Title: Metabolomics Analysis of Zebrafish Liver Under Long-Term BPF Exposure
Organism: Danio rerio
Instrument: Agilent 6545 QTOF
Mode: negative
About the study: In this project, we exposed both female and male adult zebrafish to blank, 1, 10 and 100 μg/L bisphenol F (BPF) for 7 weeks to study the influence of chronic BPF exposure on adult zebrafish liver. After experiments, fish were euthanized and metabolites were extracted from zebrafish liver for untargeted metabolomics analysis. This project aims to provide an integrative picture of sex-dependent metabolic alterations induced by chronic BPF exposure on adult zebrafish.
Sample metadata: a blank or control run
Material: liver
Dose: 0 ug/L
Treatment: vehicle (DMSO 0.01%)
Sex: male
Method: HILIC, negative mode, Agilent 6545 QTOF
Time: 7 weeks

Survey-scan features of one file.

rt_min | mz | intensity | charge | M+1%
2.35 | 539.2 | 8.0e2 | 1 | 35
2.37 | 336.9 | 1.3e3 | - | -
2.37 | 185.0 | 5.4e2 | - | -
2.37 | 232.9 | 5.3e2 | - | -
2.40 | 87.0 | 5.2e2 | - | -
2.42 | 103.0 | 2.2e3 | - | -
2.42 | 475.2 | 5.0e2 | - | -
2.47 | 87.0 | 7.4e2 | - | -
2.47 | 97.0 | 5.5e2 | - | -
2.49 | 311.2 | 8.8e2 | - | -
2.49 | 208.9 | 6.7e2 | - | -
2.49 | 154.9 | 5.8e2 | - | -
2.50 | 221.1 | 6.4e2 | - | -
2.52 | 537.2 | 8.9e2 | - | -
2.52 | 75.0 | 6.2e2 | - | -
2.52 | 350.2 | 4.9e2 | - | -
2.59 | 115.1 | 6.0e2 | - | -
2.60 | 258.0 | 1.6e3 | - | -
2.60 | 195.0 | 6.8e2 | - | -
2.60 | 157.1 | 4.9e2 | - | -
2.69 | 236.0 | 2.0e3 | - | -
2.70 | 273.1 | 6.3e2 | - | -
2.70 | 115.1 | 5.1e2 | - | -
2.79 | 136.0 | 4.9e2 | - | -
2.79 | 329.1 | 4.6e2 | - | -
2.80 | 97.0 | 6.5e2 | - | -
2.82 | 266.1 | 5.0e2 | - | -
2.83 | 143.1 | 5.0e2 | - | -
2.85 | 134.0 | 3.8e3 | - | -
2.87 | 357.1 | 1.2e3 | - | -
2.92 | 143.1 | 5.5e2 | - | -
2.93 | 221.0 | 2.7e3 | - | -
2.93 | 117.0 | 1.7e3 | - | -
2.93 | 157.1 | 5.4e2 | - | -
2.93 | 149.0 | 4.7e2 | - | -
2.95 | 91.0 | 1.3e3 | - | -
2.95 | 395.0 | 6.7e2 | - | -
2.95 | 217.1 | 4.6e2 | - | -
2.98 | 263.0 | 3.6e3 | 1 | 10
2.98 | 115.1 | 6.7e2 | - | -
3.00 | 166.0 | 9.3e3 | 1 | 5
3.02 | 340.0 | 6.4e2 | - | -
3.07 | 196.0 | 1.0e3 | - | -
3.07 | 87.0 | 5.4e2 | - | -
3.08 | 92.0 | 5.2e2 | - | -
3.13 | 115.1 | 5.8e2 | - | -
3.17 | 143.1 | 5.7e2 | - | -
3.18 | 111.0 | 1.8e3 | - | -
3.20 | 196.0 | 5.2e3 | - | -
3.20 | 210.0 | 2.4e3 | - | -
3.20 | 157.1 | 4.9e2 | - | -
3.23 | 311.2 | 7.3e2 | - | -
3.30 | 305.0 | 8.1e2 | - | -
3.30 | 237.1 | 7.3e2 | - | -
3.30 | 169.1 | 4.9e2 | - | -
3.30 | 103.0 | 4.5e2 | - | -
3.32 | 157.1 | 5.0e2 | - | -
3.33 | 154.9 | 5.7e2 | - | -
3.35 | 197.0 | 1.0e3 | - | -
3.38 | 89.0 | 1.9e4 | 1 | 4
3.42 | 135.0 | 5.2e2 | - | -
3.43 | 218.1 | 3.0e3 | 1 | 14
3.43 | 392.1 | 7.5e2 | - | -
3.43 | 97.0 | 6.9e2 | - | -
3.43 | 297.2 | 4.6e2 | - | -
3.46 | 250.1 | 6.8e2 | - | -
3.46 | 89.0 | 6.3e2 | - | -
3.46 | 127.0 | 5.6e2 | - | -
3.46 | 208.9 | 5.1e2 | - | -
3.48 | 389.1 | 5.7e2 | - | -
3.48 | 351.0 | 4.9e2 | - | -
3.50 | 311.2 | 6.7e2 | - | -
3.53 | 177.0 | 1.7e3 | - | -
3.53 | 97.0 | 5.8e2 | - | -
3.55 | 194.9 | 1.4e3 | - | -
3.55 | 336.9 | 1.2e3 | - | -
3.55 | 193.1 | 5.0e2 | - | -
3.56 | 73.0 | 6.5e2 | - | -
3.58 | 143.1 | 4.6e2 | - | -
3.60 | 157.1 | 4.6e2 | - | -
3.61 | 145.0 | 1.1e3 | - | -
3.63 | 166.1 | 3.0e3 | - | -
3.63 | 160.1 | 1.3e3 | - | -
3.68 | 369.1 | 5.0e2 | - | -
3.70 | 326.0 | 7.4e2 | - | -
3.75 | 152.0 | 1.9e4 | 1 | 4
3.76 | 85.0 | 5.6e2 | - | -
3.78 | 344.0 | 1.1e3 | - | -
3.78 | 111.0 | 6.8e2 | - | -
3.80 | 143.1 | 4.7e2 | - | -
3.83 | 99.0 | 1.6e3 | - | -
3.83 | 87.0 | 4.7e2 | - | -
3.85 | 227.0 | 1.9e3 | - | -
3.85 | 229.0 | 7.0e2 | - | -
3.86 | 129.0 | 2.1e3 | - | -
3.88 | 173.0 | 1.6e3 | - | -
3.91 | 173.0 | 2.6e3 | - | -
3.91 | 164.1 | 2.1e3 | 1 | 12
3.91 | 338.0 | 8.1e2 | - | -
3.91 | 157.1 | 5.3e2 | - | -
3.93 | 113.0 | 8.2e2 | - | -
3.98 | 149.0 | 6.5e2 | - | -
4.01 | 293.2 | 5.8e2 | - | -
4.03 | 283.3 | 9.2e2 | - | -
4.05 | 178.1 | 6.8e3 | 1 | 7
4.05 | 116.1 | 2.8e3 | - | -
4.05 | 169.1 | 1.6e3 | - | -
4.06 | 162.1 | 9.3e2 | - | -
4.06 | 115.1 | 5.0e2 | - | -
4.11 | 384.2 | 8.6e2 | - | -
4.14 | 130.1 | 7.6e3 | 1 | 7
4.14 | 353.2 | 1.3e3 | - | -
4.14 | 707.3 | 1.0e3 | 1 | 39
4.14 | 353.7 | 4.7e2 | - | -
4.16 | 267.1 | 7.9e3 | 1 | 13
4.16 | 135.0 | 5.8e3 | 1 | 6
4.18 | 158.1 | 7.6e2 | - | -
4.21 | 202.1 | 5.9e2 | - | -
4.31 | 320.1 | 1.0e3 | - | -
4.33 | 126.0 | 8.4e2 | - | -
4.33 | 304.1 | 5.0e2 | - | -
4.39 | 317.0 | 8.3e2 | - | -
4.46 | 301.0 | 5.7e2 | - | -
4.48 | 126.0 | 1.0e3 | - | -
4.48 | 376.9 | 8.1e2 | - | -
4.49 | 299.0 | 3.6e3 | - | -
4.53 | 343.1 | 5.0e2 | - | -
4.54 | 91.0 | 2.0e3 | - | -
4.54 | 308.1 | 8.7e2 | - | -
4.56 | 302.0 | 1.1e3 | - | -
4.56 | 80.0 | 1.1e3 | - | -
4.56 | 150.0 | 4.8e2 | - | -
4.58 | 125.0 | 5.6e4 | - | -
4.58 | 128.0 | 8.5e3 | 1 | 6
4.58 | 127.0 | 1.7e3 | - | -
4.59 | 196.1 | 1.2e3 | - | -
4.59 | 144.0 | 7.3e2 | - | -
4.59 | 300.0 | 5.3e2 | - | -
4.61 | 189.0 | 6.5e3 | - | -
4.61 | 138.0 | 9.7e2 | - | -
4.63 | 179.1 | 6.0e3 | 1 | 6
4.63 | 146.0 | 3.8e3 | - | -
4.63 | 203.1 | 9.5e2 | - | -
4.63 | 306.1 | 6.8e2 | - | -
4.64 | 148.0 | 1.6e3 | - | -
4.64 | 151.0 | 1.4e3 | - | -
4.66 | 187.1 | 8.3e2 | - | -
4.66 | 159.1 | 8.0e2 | - | -
4.66 | 162.1 | 6.9e2 | - | -
4.66 | 322.0 | 6.5e2 | - | -
4.68 | 195.0 | 6.4e2 | - | -
4.68 | 115.1 | 4.5e2 | - | -
4.74 | 143.0 | 6.0e2 | - | -
4.76 | 80.9 | 8.9e3 | - | -
4.76 | 78.9 | 7.1e3 | - | -
4.76 | 254.9 | 4.3e3 | 1 | 9
4.76 | 270.9 | 1.6e3 | - | -
4.76 | 272.9 | 1.6e3 | - | -
4.76 | 332.9 | 8.9e2 | - | -
4.76 | 140.9 | 7.1e2 | - | -
4.77 | 252.9 | 4.3e3 | 1 | 12
4.77 | 330.9 | 7.8e2 | - | -
4.79 | 304.7 | 4.8e2 | - | -
4.81 | 146.1 | 9.4e2 | - | -
4.84 | 336.9 | 8.3e2 | - | -
4.84 | 320.0 | 5.1e2 | - | -
4.86 | 173.0 | 4.6e3 | 1 | 9
4.87 | 153.0 | 1.8e3 | - | -
4.87 | 327.0 | 7.8e2 | - | -
4.89 | 211.0 | 4.3e3 | - | -
4.89 | 154.9 | 7.9e2 | - | -
4.91 | 290.0 | 6.7e2 | - | -
4.91 | 184.1 | 5.9e2 | - | -
4.92 | 116.1 | 4.5e3 | - | -
4.92 | 105.0 | 6.4e2 | - | -
4.97 | 171.1 | 3.3e3 | - | -
4.99 | 114.1 | 4.2e3 | - | -
4.99 | 173.1 | 9.7e2 | - | -
4.99 | 125.9 | 5.2e2 | - | -
4.99 | 348.9 | 4.9e2 | - | -
5.01 | 282.1 | 1.2e3 | - | -
5.02 | 210.9 | 2.9e3 | - | -
5.02 | 99.0 | 2.9e3 | - | -
5.02 | 197.8 | 1.6e3 | - | -
5.02 | 195.8 | 1.2e3 | - | -
5.02 | 229.0 | 9.2e2 | - | -
5.02 | 134.9 | 7.1e2 | - | -
5.02 | 134.9 | 5.2e2 | - | -
5.04 | 97.0 | 8.8e3 | - | -
5.04 | 199.8 | 9.2e2 | - | -
5.04 | 132.0 | 5.0e2 | - | -
5.04 | 255.8 | 4.9e2 | - | -
5.06 | 227.0 | 2.7e3 | - | -
5.06 | 212.0 | 1.9e3 | - | -
5.06 | 157.0 | 5.3e2 | - | -
5.06 | 246.1 | 5.3e2 | - | -
5.07 | 138.0 | 2.1e3 | - | -
5.07 | 346.9 | 7.0e2 | - | -
5.09 | 208.9 | 6.6e3 | 1 | 10
5.09 | 215.0 | 7.7e2 | - | -
5.09 | 149.0 | 6.0e2 | - | -
5.11 | 212.0 | 1.7e3 | - | -
5.12 | 170.8 | 1.0e3 | - | -
5.12 | 286.9 | 8.5e2 | - | -
5.12 | 123.9 | 7.0e2 | - | -
5.16 | 312.0 | 5.1e2 | - | -
5.19 | 135.0 | 3.9e3 | - | -
5.21 | 171.0 | 7.2e2 | - | -
5.22 | 232.9 | 1.1e3 | - | -
5.24 | 194.9 | 1.5e3 | - | -
5.24 | 336.9 | 6.7e2 | - | -
5.26 | 154.9 | 1.1e3 | - | -
5.26 | 339.9 | 5.5e2 | - | -
5.26 | 237.1 | 4.9e2 | - | -
5.26 | 310.9 | 4.6e2 | - | -
5.27 | 310.1 | 1.2e3 | 1 | 35
5.27 | 132.0 | 5.7e2 | - | -
5.29 | 337.9 | 1.3e3 | - | -
5.31 | 305.0 | 1.2e3 | - | -
5.32 | 131.0 | 1.2e3 | - | -
5.32 | 88.0 | 1.1e3 | - | -
5.32 | 245.1 | 4.6e2 | - | -
5.34 | 173.0 | 4.1e3 | 1 | 8
5.34 | 179.1 | 2.5e3 | - | -
5.37 | 180.1 | 3.9e3 | 1 | 12
5.39 | 354.0 | 2.3e3 | 1 | 17
5.39 | 273.1 | 5.6e2 | - | -
5.42 | 165.0 | 1.4e3 | - | -
5.44 | 173.0 | 5.9e3 | - | -
5.47 | 280.1 | 1.6e3 | - | -
5.47 | 252.1 | 6.2e2 | - | -
5.47 | 175.0 | 5.5e2 | - | -
5.47 | 127.1 | 5.2e2 | - | -
5.49 | 174.0 | 6.1e2 | - | -
5.50 | 317.0 | 5.7e2 | - | -
5.52 | 135.0 | 2.2e4 | 1 | 3
5.52 | 309.0 | 1.4e3 | - | -
5.52 | 239.0 | 9.9e2 | - | -
5.52 | 335.0 | 7.7e2 | - | -
5.52 | 327.1 | 5.2e2 | - | -
5.54 | 102.1 | 1.0e3 | - | -
5.54 | 168.1 | 9.8e2 | - | -
5.55 | 89.0 | 1.9e3 | - | -
5.55 | 342.0 | 4.7e2 | - | -
5.59 | 315.1 | 7.3e2 | - | -
5.59 | 185.0 | 6.0e2 | - | -
5.59 | 215.1 | 5.6e2 | - | -
5.60 | 167.0 | 5.3e3 | - | -
5.60 | 165.0 | 8.3e2 | - | -
5.60 | 348.1 | 8.3e2 | - | -
5.60 | 283.3 | 7.2e2 | - | -
5.60 | 347.1 | 5.0e2 | - | -
5.62 | 154.0 | 2.8e3 | - | -
5.62 | 209.0 | 7.1e2 | - | -
5.64 | 101.0 | 1.9e3 | - | -
5.65 | 113.0 | 2.2e3 | - | -
5.65 | 143.0 | 2.0e3 | - | -
5.67 | 104.0 | 7.0e3 | - | -
5.67 | 487.1 | 7.0e2 | - | -
5.69 | 391.1 | 4.1e3 | 1 | 14
5.69 | 415.1 | 1.2e3 | - | -
5.69 | 403.0 | 1.0e3 | - | -
5.69 | 390.1 | 9.2e2 | - | -
5.70 | 203.1 | 1.8e5 | 1 | 5
5.70 | 99.0 | 1.8e3 | - | -
5.70 | 171.0 | 1.0e3 | - | -
5.72 | 383.1 | 3.3e3 | 1 | 16
5.72 | 101.0 | 1.7e3 | - | -
5.72 | 395.1 | 1.2e3 | 1 | 28
5.72 | 85.0 | 4.6e2 | - | -
5.75 | 210.0 | 5.4e2 | - | -
5.79 | 174.0 | 6.4e2 | - | -
5.82 | 129.0 | 1.1e3 | - | -
5.84 | 245.0 | 5.6e3 | 1 | 10
5.87 | 116.9 | 1.0e3 | - | -
5.87 | 784.1 | 9.8e2 | 1 | 37
5.87 | 360.0 | 6.1e2 | - | -
5.89 | 361.0 | 2.3e3 | 1 | 20
5.89 | 131.0 | 8.1e2 | - | -
5.90 | 215.0 | 3.8e3 | 1 | 8
5.90 | 283.0 | 1.0e3 | - | -
5.90 | 366.1 | 9.3e2 | - | -
5.92 | 179.1 | 2.4e4 | 1 | 5
5.92 | 89.0 | 1.4e4 | 1 | 3
5.92 | 359.1 | 6.8e3 | 1 | 11
5.92 | 119.0 | 6.3e3 | 1 | 5
5.92 | 367.1 | 4.2e3 | 1 | 15
5.92 | 113.0 | 3.5e3 | 1 | 7
5.92 | 161.0 | 3.5e3 | - | -
5.92 | 71.0 | 3.3e3 | - | -
5.92 | 225.1 | 5.1e2 | - | -
5.92 | 242.1 | 4.6e2 | - | -
5.94 | 101.0 | 2.9e3 | - | -
5.94 | 547.2 | 2.2e3 | 1 | 17
5.94 | 175.0 | 2.0e3 | - | -
5.94 | 143.0 | 1.9e3 | - | -
5.94 | 85.0 | 5.9e2 | - | -
5.94 | 546.2 | 4.8e2 | - | -
5.95 | 195.1 | 6.1e3 | 1 | 7
5.95 | 217.0 | 1.3e3 | - | -
5.95 | 149.0 | 6.7e2 | - | -
5.97 | 245.1 | 8.6e2 | - | -
5.97 | 349.2 | 4.9e2 | - | -
5.99 | 191.0 | 2.1e3 | - | -
5.99 | 209.0 | 7.1e2 | - | -
6.00 | 310.1 | 2.4e3 | - | -
6.00 | 383.1 | 2.1e3 | 1 | 13
6.02 | 298.1 | 1.6e4 | 1 | 9
6.02 | 165.0 | 1.6e3 | - | -
6.03 | 118.1 | 2.1e4 | 1 | 4
6.03 | 310.1 | 9.8e2 | - | -
6.03 | 74.0 | 5.9e2 | - | -
6.05 | 130.1 | 7.9e3 | - | -
6.05 | 292.0 | 1.2e3 | - | -
6.05 | 128.0 | 5.4e2 | - | -
6.07 | 88.0 | 1.5e4 | 1 | 4
6.08 | 304.1 | 1.7e3 | - | -
6.08 | 174.0 | 1.5e3 | - | -
6.10 | 87.0 | 1.1e3 | - | -
6.10 | 146.0 | 4.6e2 | - | -
6.12 | 175.0 | 6.3e4 | 1 | 4
6.12 | 115.0 | 1.1e3 | - | -
6.12 | 316.0 | 5.4e2 | - | -
6.13 | 351.1 | 1.5e3 | - | -
6.15 | 300.0 | 5.2e3 | 1 | 10
6.17 | 318.1 | 2.3e3 | - | -
6.18 | 171.0 | 1.7e3 | - | -
6.18 | 381.1 | 5.6e2 | - | -
6.20 | 80.0 | 5.9e3 | 1 | 5
6.22 | 124.0 | 2.8e5 | 1 | 2
6.22 | 249.0 | 1.6e4 | 1 | 6
6.22 | 624.1 | 5.7e2 | - | -
6.23 | 499.1 | 1.1e3 | - | -
6.23 | 168.0 | 6.8e2 | - | -
6.23 | 874.1 | 5.0e2 | - | -
6.28 | 195.0 | 1.7e3 | - | -
6.28 | 749.1 | 4.8e2 | - | -
6.33 | 404.1 | 4.8e2 | - | -
6.35 | 808.1 | 1.9e3 | 1 | 26
6.35 | 403.6 | 1.4e3 | - | -
6.37 | 195.1 | 4.3e3 | 1 | 9
6.38 | 298.0 | 3.5e3 | 1 | 11
6.38 | 279.1 | 7.4e2 | - | -
6.38 | 271.0 | 5.1e2 | - | -
6.43 | 270.1 | 9.9e2 | - | -
6.45 | 154.1 | 5.1e3 | - | -
6.47 | 128.0 | 4.8e2 | - | -
6.48 | 145.1 | 4.1e4 | 1 | 5
6.48 | 319.0 | 2.0e3 | 1 | 17
6.48 | 291.1 | 1.9e3 | - | -
6.48 | 127.1 | 1.4e3 | - | -
6.48 | 313.1 | 8.5e2 | - | -
6.57 | 131.0 | 7.0e3 | 1 | 5
6.57 | 487.2 | 3.3e3 | - | -
6.57 | 305.0 | 9.6e2 | - | -
6.57 | 113.0 | 6.1e2 | - | -
6.57 | 101.0 | 4.7e2 | - | -
6.58 | 205.0 | 1.5e3 | - | -
6.60 | 473.2 | 5.0e3 | 1 | 18
6.60 | 337.1 | 1.1e3 | - | -
6.60 | 496.2 | 1.1e3 | - | -
6.60 | 231.1 | 9.5e2 | - | -
6.60 | 129.0 | 7.4e2 | - | -
6.60 | 446.1 | 6.1e2 | - | -
6.62 | 116.9 | 5.7e2 | - | -
6.62 | 404.1 | 5.4e2 | - | -
6.63 | 377.1 | 8.0e2 | - | -
6.63 | 143.0 | 6.3e2 | - | -
6.65 | 341.1 | 4.2e3 | 1 | 14
6.65 | 173.0 | 2.5e3 | - | -
6.65 | 179.1 | 2.4e3 | - | -
6.65 | 683.2 | 1.6e3 | 1 | 34
6.65 | 664.1 | 1.5e3 | 1 | 24
6.65 | 221.1 | 1.1e3 | - | -
6.65 | 466.1 | 7.4e2 | - | -
6.65 | 533.1 | 7.2e2 | - | -
6.67 | 161.0 | 8.5e3 | 1 | 7
6.67 | 263.1 | 5.4e2 | - | -
6.68 | 446.2 | 1.9e3 | 1 | 19
6.68 | 104.0 | 1.9e3 | - | -
6.68 | 89.0 | 6.3e2 | - | -
6.68 | 281.1 | 5.4e2 | - | -
6.70 | 286.1 | 8.5e2 | - | -
6.70 | 551.1 | 5.2e2 | - | -
6.71 | 191.0 | 1.8e3 | - | -
6.71 | 209.0 | 7.2e2 | - | -
6.73 | 517.2 | 5.9e2 | - | -
6.73 | 236.0 | 5.7e2 | - | -
6.75 | 688.2 | 2.4e3 | 1 | 23
6.75 | 424.0 | 5.5e2 | - | -
6.75 | 173.0 | 5.4e2 | - | -
6.76 | 346.1 | 1.4e4 | 1 | 10
6.76 | 91.0 | 1.6e3 | - | -
6.76 | 266.9 | 6.7e2 | - | -
6.76 | 175.0 | 4.7e2 | - | -
6.78 | 453.1 | 2.2e3 | 1 | 17
6.78 | 189.0 | 8.8e2 | - | -
6.78 | 531.1 | 6.9e2 | - | -
6.80 | 653.1 | 5.7e2 | - | -
6.81 | 111.0 | 4.4e3 | - | -
